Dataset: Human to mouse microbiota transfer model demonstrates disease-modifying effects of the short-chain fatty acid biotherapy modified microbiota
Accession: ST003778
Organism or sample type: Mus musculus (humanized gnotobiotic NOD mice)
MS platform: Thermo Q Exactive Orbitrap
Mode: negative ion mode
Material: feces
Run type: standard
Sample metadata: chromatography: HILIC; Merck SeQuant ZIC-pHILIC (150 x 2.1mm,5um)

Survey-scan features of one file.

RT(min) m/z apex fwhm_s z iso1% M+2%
21.74 263.8879 5.5e4 59 - - -
21.74 182.9225 4.4e4 270 - - -
21.74 694.6888 3.6e4 15 - - -
21.74 686.7019 3.6e4 13 - - -
21.74 277.8952 3.6e4 61 - - -
21.75 456.7911 4.5e4 55 - - -
21.75 633.7220 3.1e4 17 - - -
21.75 527.7575 3.0e4 6 - - -
21.77 202.9185 2.0e5 387 - - -
21.77 143.9155 5.4e4 47 - - -
21.77 407.8163 4.1e4 21 - - -
21.77 448.8034 3.3e4 11 - - -
21.82 381.8190 3.5e4 46 - - -
21.82 460.7990 3.1e4 9 - - -
21.83 522.7800 4.3e4 79 - - -
21.83 370.8464 3.4e4 62 - - -
21.83 697.6995 3.4e4 17 - - -
21.85 313.8614 8.4e4 99 - - -
21.85 650.7281 3.3e4 7 - - -
21.85 647.7269 3.3e4 18 - - -
21.86 278.8814 6.0e4 353 - - -
21.86 378.8530 3.6e4 63 - - -
21.86 397.8318 3.3e4 17 - - -
21.86 525.7893 3.3e4 9 - - -
21.86 395.8219 3.1e4 15 - - -
21.88 602.7311 4.1e4 14 - - -
21.88 284.8804 3.2e4 38 - - -
21.88 597.7525 3.2e4 60 - - -
21.90 467.7864 3.9e4 111 - - -
21.90 664.7184 3.3e4 11 - - -
21.90 346.8768 3.0e4 31 - - -
21.91 453.8285 5.3e4 113 - - -
21.91 614.7416 3.2e4 14 - - -
21.91 256.4024 3.0e4 24 - - -
21.96 98.9667 1.7e5 5 - - -
21.98 304.8606 6.3e4 160 - - -
21.98 470.7966 5.2e4 7 - - -
21.99 583.7490 3.8e4 14 - - -
21.99 532.7745 3.7e4 69 - - -
21.99 448.8028 3.0e4 7 - - -
22.03 487.7835 4.1e4 44 - - -
22.03 636.7313 3.9e4 68 - - -
22.03 551.7611 3.4e4 6 - - -
22.04 497.8061 3.5e4 12 - - -
22.04 349.8314 3.1e4 31 - - -
22.06 616.7348 3.6e4 58 - - -
22.06 591.7360 3.3e4 44 - - -
22.06 588.7293 3.2e4 35 - - -
22.09 98.9667 1.9e5 11 - - -
22.09 564.7670 3.4e4 59 - - -
22.11 612.7284 3.3e4 38 - - -
22.13 423.8053 3.5e4 21 - - -
22.16 94.9927 5.2e4 37 - - -
22.16 296.8720 3.6e4 8 - - -
22.16 654.7146 3.1e4 5 - - -
22.17 572.7537 4.2e4 14 - - -
22.17 506.7648 3.2e4 13 - - -
22.21 191.0197 4.0e4 89 - - -
22.21 481.9763 3.5e4 68 - - -
22.22 381.8191 3.6e4 15 - - -
22.22 364.8288 3.6e4 16 - - -
22.26 145.0981 9.6e4 16 - - -
22.26 210.9316 3.9e4 49 - - -
22.26 398.8317 3.1e4 15 - - -
22.26 360.8511 3.0e4 48 - - -
22.27 299.8575 3.2e4 11 - - -
22.27 261.8756 3.0e4 45 - - -
22.29 158.9439 4.1e4 78 - - -
22.32 573.7504 3.4e4 36 - - -
22.37 612.7284 3.1e4 23 - - -
22.39 370.8469 3.8e4 20 - - -
22.39 325.8750 3.2e4 67 - - -
22.40 564.7665 3.5e4 32 - - -
22.40 422.8340 3.4e4 11 - - -
22.44 654.7147 3.5e4 10 - - -
22.47 94.9926 5.3e4 20 - - -
22.47 269.8797 3.6e4 7 - - -
22.50 538.7539 3.4e4 118 - - -
22.50 339.8609 3.1e4 20 - - -
22.53 192.9196 6.8e4 202 - - -
22.57 498.7788 3.1e4 29 - - -
22.65 527.7569 3.9e4 6 - - -
22.68 281.8713 5.6e4 154 - - -
22.68 398.8308 3.2e4 41 - - -
22.70 278.8645 3.3e4 149 - - -
22.70 472.8082 3.3e4 87 - - -
22.71 550.7612 3.2e4 15 - - -
22.75 224.9164 3.3e4 128 - - -
22.76 258.8923 3.8e4 74 - - -
22.78 446.7917 7.2e4 208 - - -
22.78 502.7857 3.3e4 18 - - -
22.80 264.8837 5.3e4 55 - - -
22.80 118.9514 3.5e4 136 - - -
22.80 347.8591 3.4e4 50 - - -
22.84 381.8193 3.1e4 44 - - -
22.93 529.7687 3.5e4 28 - - -
22.93 580.7405 3.1e4 37 - - -
22.96 94.9927 6.8e4 15 - - -
22.98 274.8863 3.3e4 25 - - -
22.99 152.9269 6.2e4 222 - - -
22.99 544.7718 3.9e4 33 - - -
22.99 464.8208 3.6e4 15 - - -
23.01 537.7563 3.3e4 45 - - -
23.03 402.8384 3.7e4 23 - - -
23.04 94.9927 6.3e4 7 - - -
23.19 311.8491 3.4e4 225 - - -
23.24 414.8040 4.2e4 88 - - -
23.24 90.9614 3.0e4 42 - - -
23.25 584.7484 3.3e4 10 - - -
23.27 94.9927 6.6e4 11 - - -
23.27 412.8335 3.0e4 33 - - -
23.29 434.8001 4.2e4 25 - - -
23.32 502.7858 3.8e4 48 - - -
23.34 94.9926 7.3e4 4 - - -
23.35 561.7578 3.5e4 46 - - -
23.40 382.8152 5.0e4 189 - - -
23.45 94.9927 7.5e4 8 - - -
23.50 156.9083 5.1e4 35 - - -
23.50 558.7487 3.0e4 33 - - -
23.51 286.3799 3.9e4 14 - - -
23.56 608.7227 3.1e4 19 - - -
23.61 94.9927 8.0e4 9 - - -
23.65 238.9074 3.9e4 29 - - -
23.73 529.7688 3.0e4 48 - - -
23.82 94.9928 8.7e4 18 - - -
23.89 238.9120 4.1e4 31 - - -
23.94 187.1200 1.9e5 24 - - -
23.99 181.0618 3.8e4 47 - - -
24.05 271.0935 1.4e5 44 - - -
24.08 253.0830 1.3e5 44 - - -
24.10 94.9928 9.1e4 12 - - -
24.13 293.0756 3.0e4 44 - - -
24.16 274.8856 3.3e4 15 - - -
24.18 94.9927 1.0e5 5 - - -
24.21 374.8307 3.3e4 16 - - -
24.25 423.8048 3.1e4 22 - - -
24.36 132.0567 3.0e4 123 - - -
24.37 572.7537 3.0e4 16 - - -
24.49 94.9928 1.0e5 18 - - -
24.58 94.9928 8.9e4 6 - - -
24.63 94.9927 1.0e5 4 - - -
24.68 396.8228 4.1e4 42 - - -
24.71 533.7751 3.2e4 14 - - -
24.73 94.9928 9.3e4 5 - - -
24.84 414.8458 3.1e4 53 - - -
24.93 260.8806 7.7e4 349 - - -
25.01 360.8253 3.8e4 61 - - -
25.06 94.9928 1.1e5 20 - - -
25.12 94.9928 1.3e5 13 - - -
25.12 364.8291 3.5e4 48 - - -
25.14 90.9615 3.5e4 59 - - -
25.14 90.9653 3.0e4 12 - - -
25.17 90.9792 3.4e4 11 - - -
25.23 186.9206 3.3e4 7 - - -
25.32 470.7953 3.1e4 11 - - -
25.33 464.8207 3.0e4 13 - - -
25.48 381.8192 3.1e4 34 - - -
25.53 90.9767 3.7e4 55 - - -
25.54 572.7539 3.8e4 11 - - -
25.59 344.8764 3.2e4 9 - - -
25.62 254.8882 3.6e4 76 - - -
25.64 94.9928 1.2e5 50 - - -
25.64 347.8594 3.6e4 49 - - -
25.66 550.7611 3.1e4 29 - - -
25.72 204.9319 7.0e4 196 - - -
25.74 414.8461 3.0e4 17 - - -
25.75 512.7809 3.6e4 78 - - -
25.75 229.8874 3.1e4 91 - - -
25.79 130.9638 3.2e4 148 - - -
25.79 505.7674 3.1e4 59 - - -
25.80 148.9618 6.1e4 256 - - -
25.82 538.7538 3.8e4 39 - - -
25.85 274.8862 3.4e4 70 - - -
25.87 138.9143 5.8e4 386 - - -
25.88 199.9100 4.6e4 97 - - -
25.93 269.8801 3.6e4 93 - - -
25.95 294.8776 4.5e4 60 - - -
25.96 168.9610 3.7e4 93 - - -
26.03 440.8185 3.4e4 58 - - -
26.08 310.8528 4.2e4 51 - - -
26.09 230.9112 6.9e4 180 - - -
26.11 282.8694 1.3e5 313 - - -
26.11 694.6911 4.0e4 10 - - -
26.11 591.7370 3.8e4 49 - - -
26.13 100.0039 1.5e5 44 - - -
26.14 90.9808 3.5e4 28 - - -
26.14 236.4061 3.1e4 63 - - -
26.17 360.8264 3.3e4 47 - - -
26.21 332.8430 7.8e4 119 - - -
26.22 94.9928 1.1e5 21 - - -
26.22 238.9070 6.7e4 114 - - -
26.24 290.8664 3.6e4 45 - - -
26.24 423.8050 3.0e4 94 - - -
26.25 118.9662 1.1e5 237 - - -
26.25 339.3617 3.1e4 21 - - -
26.30 208.9154 4.7e4 84 - - -
26.34 249.8833 8.6e4 104 - - -
26.34 485.7717 3.4e4 70 - - -
26.34 403.8088 3.2e4 146 - - -
26.35 184.9379 4.5e4 81 - - -
